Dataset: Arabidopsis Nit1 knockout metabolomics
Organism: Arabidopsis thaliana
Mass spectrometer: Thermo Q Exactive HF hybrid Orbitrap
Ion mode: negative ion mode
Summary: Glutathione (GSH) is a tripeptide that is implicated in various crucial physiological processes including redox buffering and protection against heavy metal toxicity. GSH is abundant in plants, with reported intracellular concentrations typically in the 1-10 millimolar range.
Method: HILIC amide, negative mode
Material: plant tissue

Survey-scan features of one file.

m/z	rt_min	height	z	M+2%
186.040	6.68	4.3e5	-	-
179.840	6.68	3.3e5	-	-
685.163	6.68	2.9e5	-	-
337.070	6.68	2.6e5	-	-
477.089	6.68	3.2e6	1	-
151.060	6.68	2.6e6	1	-
348.057	6.68	2.4e6	1	-
480.119	6.68	1.3e6	1	-
197.066	6.68	1.3e6	1	-
231.931	6.68	8.7e5	-	-
71.265	6.68	7.4e5	-	-
445.904	6.68	6.9e5	1	88
625.142	6.68	4.7e5	-	-
459.079	6.68	4.1e5	-	-
71.266	6.68	4.0e5	-	-
152.010	6.68	3.8e5	-	-
143.034	6.68	3.0e5	-	-
263.117	6.68	2.9e5	-	-
653.135	6.68	2.7e5	-	-
187.941	6.68	2.7e5	-	-
419.110	6.68	2.7e5	-	-
134.894	6.69	2.4e6	-	-
152.001	6.69	8.1e5	-	-
254.015	6.71	2.6e6	1	-
91.002	6.71	1.9e6	-	-
100.932	6.71	5.7e5	-	-
236.005	6.71	4.2e5	-	-
187.860	6.71	3.6e5	-	-
358.995	6.71	3.6e5	-	-
99.008	6.71	1.3e6	-	-
108.901	6.71	7.0e5	-	-
321.092	6.71	6.0e5	1	-
135.920	6.71	5.5e5	-	-
110.898	6.71	4.5e5	-	-
162.939	6.71	4.4e5	-	-
386.013	6.71	3.9e5	-	-
365.081	6.71	2.6e5	-	-
142.998	6.72	3.8e6	1	-
124.990	6.72	1.3e6	-	-
463.049	6.72	9.6e5	1	7
118.930	6.72	5.6e5	-	-
269.055	6.72	3.7e5	-	-
369.023	6.72	2.9e5	1	-
219.014	6.73	6.3e5	1	-
145.949	6.73	2.7e5	-	-
377.045	6.74	3.6e5	-	-
253.002	6.74	2.7e5	-	-
128.034	6.74	3.4e6	-	-
124.990	6.74	1.1e6	1	6
129.962	6.74	5.5e5	-	-
203.082	6.74	5.1e5	1	-
584.163	6.74	3.7e5	1	11
130.957	6.75	2.9e6	-	-
233.078	6.76	2.8e6	1	1
143.045	6.76	1.4e6	1	-
279.084	6.76	2.6e5	1	-
164.071	6.77	2.9e6	1	-
248.033	6.77	1.1e6	1	7
739.211	6.78	6.9e5	1	11
378.204	6.78	4.7e5	1	-
130.962	6.79	7.3e5	-	-
343.107	6.81	3.9e5	1	-
128.985	6.82	9.5e5	-	-
129.962	6.84	3.0e6	-	-
61.987	6.84	1.4e6	-	-
287.083	6.84	5.2e5	1	-
339.109	6.84	3.4e5	1	-
312.078	6.84	3.0e5	-	-
128.949	6.85	3.7e5	-	-
129.962	6.86	3.6e6	-	-
716.691	6.87	9.3e5	1	-
800.652	6.87	5.2e5	-	-
130.086	6.89	6.0e5	-	-
478.089	6.89	5.0e5	1	-
562.050	6.89	2.7e5	-	-
632.729	6.90	2.0e6	1	53
718.689	6.90	5.6e5	1	-
384.840	6.90	4.8e5	-	-
468.801	6.90	3.8e5	-	-
802.651	6.90	3.5e5	1	-
74.220	6.90	3.1e5	-	-
300.878	6.91	4.5e5	-	-
636.726	6.91	2.6e5	-	-
552.763	6.91	3.4e5	-	-
131.960	6.92	3.8e5	-	-
128.556	6.92	2.6e5	-	-
385.114	6.96	3.4e5	1	-
352.104	6.97	5.5e5	1	3
220.047	6.97	5.1e5	1	9
449.142	6.97	3.0e5	1	-
61.987	7.01	1.9e6	-	-
101.023	7.01	3.2e5	-	-
112.984	7.01	4.6e5	-	-
181.071	7.02	3.4e5	1	-
327.130	7.03	2.8e5	1	-
277.119	7.03	3.0e5	-	-
119.034	7.04	6.2e5	-	-
89.023	7.04	3.5e5	-	-
389.113	7.04	2.7e5	1	-
128.034	7.06	2.2e6	-	-
